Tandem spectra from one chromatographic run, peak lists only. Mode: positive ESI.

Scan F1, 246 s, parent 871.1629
strong (>30%): 227.107 344.185 583.326
medium (5-30%): 70.071 197.133 199.112 226.122 229.122 245.124 247.133 296.201 340.165 342.184 345.188 425.253 427.272 453.247 454.243 455.268 472.293 537.303 540.278 584.330 635.355 636.344 638.353 653.364 654.367

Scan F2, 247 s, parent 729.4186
strong (>30%): 199.111 200.143 227.107 229.122 342.184 344.184 455.267 583.326 638.353
medium (5-30%): 70.071 86.102 120.085 155.124 183.116 197.132 217.137 228.139 229.158 245.131 308.198 345.188 409.244 427.273 472.292 486.275 537.306 584.330 620.344

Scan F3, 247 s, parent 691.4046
strong (>30%): 70.071 183.153 199.112 217.137 227.106 229.159 245.126 342.185 344.185 427.271 455.268 583.324 638.356
medium (5-30%): 72.087 120.086 169.138 195.117 197.133 211.148 229.123 244.133 308.201 326.177 343.190 456.273 472.295 486.274 584.328

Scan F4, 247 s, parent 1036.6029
strong (>30%): 344.185 926.502
medium (5-30%): 199.111 227.107 229.122 247.134 342.185 345.188 455.268 472.244 583.327 584.330 751.439 927.504
weak (<5%): 211.149 229.158 245.119 326.175 454.232 456.271 472.295 530.302 555.332 585.331 638.355 752.437 928.509 1032.611

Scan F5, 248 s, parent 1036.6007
strong (>30%): 344.185
medium (5-30%): 199.112 227.106 229.122 342.184 345.188 454.233 455.269 472.243 583.326 584.328 751.437 926.501 927.503
weak (<5%): 211.147 229.158 245.120 247.133 326.174 455.223 456.272 472.296 555.332 585.329 638.356 752.440 928.506 1032.602

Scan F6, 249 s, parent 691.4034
strong (>30%): 70.071 86.102 120.085 183.154 199.111 211.148 217.137 227.107 229.158 245.129 342.185 344.185 455.268 472.299 583.326 584.327
medium (5-30%): 126.058 169.140 195.116 229.120 230.118 244.133 308.200 326.210 427.269 537.304 555.329 638.351

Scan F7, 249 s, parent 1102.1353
strong (>30%): 344.184 926.501
medium (5-30%): 199.112 227.107 245.117 342.184 345.188 454.231 455.267 472.243 583.326 584.329 638.355 927.503 928.503 990.551 1032.616
weak (<5%): 229.121 247.132 308.200 326.175 472.294 585.328 827.437 865.475 991.050 1025.568 1033.614

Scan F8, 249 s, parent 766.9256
strong (>30%): 169.138 227.107 310.143 344.185 381.217 409.211 508.280 583.326
medium (5-30%): 70.071 197.132 199.112 229.122 245.131 292.132 296.200 342.184 345.189 382.220 410.214 427.274 455.268 472.294 480.285 509.283 555.329 584.331 607.348 682.396

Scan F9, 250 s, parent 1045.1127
strong (>30%): 245.117 344.185 583.326
medium (5-30%): 199.111 227.106 229.122 229.158 246.120 326.174 342.185 345.187 455.269 472.243 472.290 584.328 638.350 751.438 827.433 828.435 926.500 927.505 928.506 1032.614
weak (<5%): 247.130 355.166 454.232 555.329 585.328

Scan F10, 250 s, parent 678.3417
strong (>30%): 183.153 211.149 325.144 353.139
medium (5-30%): 70.071 116.075 184.156 212.153 229.159 244.133 245.116 258.067 326.146 326.209 354.142 450.187 563.275
weak (<5%): 72.087 199.111 215.141 217.137 227.103 230.163 240.055 327.218 342.185 451.192 583.329

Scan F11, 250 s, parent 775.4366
strong (>30%): 169.137 227.106 344.185 381.216 409.211 508.278 583.327
medium (5-30%): 70.071 86.102 197.133 199.112 229.123 229.159 245.121 292.134 296.105 296.198 310.145 324.102 342.183 345.188 410.214 455.268 480.286 509.283 584.331 607.349 608.350

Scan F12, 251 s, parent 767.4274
strong (>30%): 169.137 227.106 245.121 310.143 344.185 381.216 409.211 455.268 508.280 583.326
medium (5-30%): 70.072 197.133 199.113 229.121 229.158 247.131 292.134 296.201 342.184 345.190 410.213 427.272 472.295 480.283 509.282 555.334 584.329 607.348

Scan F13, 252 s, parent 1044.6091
strong (>30%): 245.117 344.185 583.327
medium (5-30%): 199.112 227.106 229.122 229.159 230.117 246.119 247.131 342.184 345.187 455.267 472.243 472.295 584.329 585.328 638.350 751.438 827.436 828.434 926.503 927.499 1032.612
weak (<5%): 355.166 454.232 928.511 1033.618

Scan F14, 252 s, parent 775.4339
strong (>30%): 70.072 169.138 211.149 227.106 229.158 245.118 296.106 324.102 342.184 344.185 409.210 455.268 508.278 583.326
medium (5-30%): 183.154 197.132 199.113 215.142 230.118 244.133 296.200 310.146 326.208 345.187 381.216 472.294 480.284 584.328

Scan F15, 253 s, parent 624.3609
strong (>30%): 622.031
medium (5-30%): 540.008
weak (<5%): 229.158 283.132 393.974 413.978 415.977 455.990 475.996 477.990 541.011 558.017

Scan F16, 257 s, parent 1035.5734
strong (>30%): 245.116 344.185 583.326 827.431
medium (5-30%): 227.108 229.158 230.117 246.120 308.198 342.186 345.187 355.165 373.173 409.245 455.270 472.244 519.296 537.303 584.330 638.352 639.352 828.436 829.438 848.455 926.499 927.507 1032.610 1033.605

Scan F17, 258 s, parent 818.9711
strong (>30%): 227.106 229.158 344.184
medium (5-30%): 70.073 155.084 183.153 199.113 211.147 217.138 229.123 230.119 244.132 245.123 247.135 310.215 326.177 345.186 360.189 409.290 455.265 472.295 555.335 583.331 584.326 611.357 682.425 710.426 711.429

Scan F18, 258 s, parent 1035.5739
strong (>30%): 245.117 344.185 583.325 827.432
medium (5-30%): 227.109 229.159 230.118 244.134 246.120 308.201 326.209 342.181 345.188 360.199 409.242 455.269 472.296 537.307 584.332 594.323 638.354 639.358 828.435 848.455 926.497 933.548 1032.614 1033.616

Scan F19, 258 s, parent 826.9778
strong (>30%): 199.112 227.107 229.159 245.119 344.184 583.326
medium (5-30%): 70.072 120.084 155.083 183.154 211.149 215.144 217.138 229.122 230.121 242.155 244.131 263.147 284.131 302.158 310.217 326.173 345.187 360.193 455.264 584.330 611.361 710.430

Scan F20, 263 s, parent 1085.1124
strong (>30%): 344.185 583.326 926.504
medium (5-30%): 227.106 229.121 229.158 245.119 342.185 345.188 409.247 455.267 472.241 519.296 537.302 584.330 594.322 620.351 638.354 639.353 848.454 927.505 933.551 1032.613 1033.618 1083.557
weak (<5%): 199.113 230.119 308.200

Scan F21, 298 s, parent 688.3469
strong (>30%): 183.153 211.147 268.075 335.153 363.147
medium (5-30%): 70.071 116.074 184.158 212.150 229.160 250.063 326.212 327.212 336.156 364.149 460.199
weak (<5%): 86.102 231.127 269.076 335.110 365.154 461.208 573.279

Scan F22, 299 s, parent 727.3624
strong (>30%): 183.153 211.147 374.165 402.161
medium (5-30%): 116.076 212.152 229.159 289.073 307.089 326.209 327.220 375.164 376.167 403.161 499.213 612.281
weak (<5%): 184.157 500.204

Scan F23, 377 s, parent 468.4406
strong (>30%): 311.299 368.356 468.444
medium (5-30%): 85.070 89.064 123.122 133.091 151.098 177.116 283.179 312.300 328.328 369.361
weak (<5%): 102.096 369.284

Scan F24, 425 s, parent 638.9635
strong (>30%): 117.095 175.137 233.174

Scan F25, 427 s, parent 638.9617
strong (>30%): 117.096 175.138 389.259

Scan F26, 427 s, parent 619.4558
strong (>30%): 477.992 540.008 558.018
medium (5-30%): 289.945 331.958 351.959 393.972 413.980 415.973 455.990 475.995 541.011
weak (<5%): 125.996 269.939 274.935 287.950 290.933 311.953 329.959 333.952 353.960 354.950 373.965 411.981 457.987 478.989 559.019 602.036

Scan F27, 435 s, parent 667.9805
strong (>30%): 117.095 175.137 233.181 291.226 313.199
medium (5-30%): 157.109

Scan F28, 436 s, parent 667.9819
strong (>30%): 117.095 175.137 233.177 389.257
medium (5-30%): 115.078 229.159 291.222 505.334 622.036

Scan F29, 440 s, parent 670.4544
strong (>30%): 670.456
medium (5-30%): 175.135 229.163 233.181 244.128 389.250 667.454 667.789
weak (<5%): 117.096

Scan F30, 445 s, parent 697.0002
strong (>30%): 117.096 175.135 233.179
medium (5-30%): 313.198 389.253

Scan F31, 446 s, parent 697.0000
strong (>30%): 117.096 175.137
medium (5-30%): 115.079 157.107 186.133 233.177 255.161 291.220 313.202 389.248 429.282

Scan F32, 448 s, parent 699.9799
strong (>30%): 699.978
medium (5-30%): 117.097 175.134 698.468
weak (<5%): 186.129 233.180 255.157 313.206 331.211 371.240 389.253 447.300 563.367 679.459

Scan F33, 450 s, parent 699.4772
strong (>30%): 699.476
medium (5-30%): 117.094 175.135
weak (<5%): 115.080 186.131 223.068 233.175 313.202 389.248 447.299 487.327 505.335

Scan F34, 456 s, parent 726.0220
strong (>30%): 117.096 175.138
medium (5-30%): 99.083 115.080 186.128 233.177 255.160 313.200 349.262 389.258 545.367 685.443

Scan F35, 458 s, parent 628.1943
strong (>30%): 223.066 285.012 299.063 355.072 356.073
medium (5-30%): 73.053 149.049 167.059 207.036 224.067 225.047 267.000 281.054 282.054 286.012 287.007 297.085 300.065 301.063 341.019 357.069 359.030 360.032 371.102 372.103 373.090 429.088
weak (<5%): 226.047

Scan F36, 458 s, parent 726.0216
strong (>30%): 117.096 175.136 233.179
medium (5-30%): 81.040 157.109 176.142 186.126 234.185 244.170 291.218 313.201 331.211 389.250 561.366 679.459

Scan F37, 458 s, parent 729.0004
strong (>30%): 729.000
medium (5-30%): 117.096 727.492
weak (<5%): 118.097 175.139 176.139 186.127 233.177 234.178 244.170 255.160 291.214 313.199 331.213 371.241 389.256 429.284 447.297 487.329 506.331 545.369 563.379 685.435

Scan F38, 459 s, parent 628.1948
strong (>30%): 223.066 285.012 299.064 355.071 356.072
medium (5-30%): 73.053 149.048 167.060 224.067 225.047 226.047 267.002 281.054 286.013 287.011 297.085 300.064 301.061 341.021 357.069 359.030 360.032 371.102 372.103 373.088 429.091 430.090
weak (<5%): 358.071

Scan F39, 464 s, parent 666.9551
strong (>30%): 87.050 117.095 646.429
medium (5-30%): 175.137 203.131 591.366 646.929 647.444

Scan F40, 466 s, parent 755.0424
strong (>30%): 117.095 175.135 186.127 233.178 710.384 711.381 712.388
medium (5-30%): 81.038 115.078 118.098 157.124 234.177 291.218 313.205 344.189 389.249 621.426 751.503

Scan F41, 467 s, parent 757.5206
strong (>30%): 757.520
medium (5-30%): 117.096 175.137 233.177
weak (<5%): 81.035 176.142 186.128 215.151 229.155 255.163 291.218 313.200 331.212 344.181 371.246 389.259 447.295 487.321 505.332 545.369 621.435

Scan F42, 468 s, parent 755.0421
strong (>30%): 117.095 175.136 233.179 710.380 711.383 712.382
medium (5-30%): 81.036 99.084 115.083 157.106 176.143 186.127 215.149 255.156 291.217 313.202 344.184 371.239 389.252 429.292 447.285 713.400 737.507

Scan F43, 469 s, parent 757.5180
strong (>30%): 757.521
medium (5-30%): 117.096 175.136
weak (<5%): 99.086 115.081 118.097 157.106 176.140 186.127 233.180 244.167 255.161 291.221 313.197 331.213 344.187 371.244 389.255 447.297 487.323 505.334 619.411 679.450 713.382 737.494

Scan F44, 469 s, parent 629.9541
strong (>30%): 223.066 299.064 355.070
medium (5-30%): 73.051 157.126 167.059 224.067 225.045 281.053 285.013 286.014 287.012 300.064 301.058 356.069 357.070 359.032 360.030 371.103 373.089 429.087
weak (<5%): 215.165 226.043 297.080 303.019 342.013 355.013 372.104

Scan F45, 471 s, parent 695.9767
strong (>30%): 87.049 203.129
medium (5-30%): 117.095 175.139 233.180 675.456 675.948

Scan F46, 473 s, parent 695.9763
strong (>30%): 87.049
medium (5-30%): 117.097 175.138 233.167 675.446 675.942

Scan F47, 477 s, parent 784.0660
strong (>30%): 117.095 175.138 233.178 291.220
medium (5-30%): 118.099 157.106 186.128 215.146 389.257 429.285 737.504

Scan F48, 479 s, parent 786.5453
strong (>30%): 786.543
medium (5-30%): 117.095 175.138 233.178
weak (<5%): 81.036 99.085 118.098 157.106 157.126 176.141 186.128 215.149 255.155 291.221 313.202 371.244 389.252 563.375

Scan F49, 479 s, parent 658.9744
strong (>30%): 157.128
medium (5-30%): 136.066 245.120

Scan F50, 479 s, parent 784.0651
strong (>30%): 115.080 117.095 175.136 233.178 291.222
medium (5-30%): 118.100 176.142 186.128 313.205 331.215 371.243 445.281 447.291 545.360 737.502

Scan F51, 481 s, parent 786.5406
strong (>30%): 786.541
medium (5-30%): 117.096 175.137
weak (<5%): 81.036 99.085 157.126 186.127 233.176 244.167 273.185 389.249 429.288 505.329 737.499

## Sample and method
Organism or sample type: Staphylococcus aureus
MS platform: maXis
Preparation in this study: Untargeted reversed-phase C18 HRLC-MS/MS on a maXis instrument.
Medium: RPMI
Method: RP-C18 untargeted LC-MS/MS, maXis
Project: UCSD U01 iARM Set01 COM01 RPMI Metabolomics Untargeted RP-C18
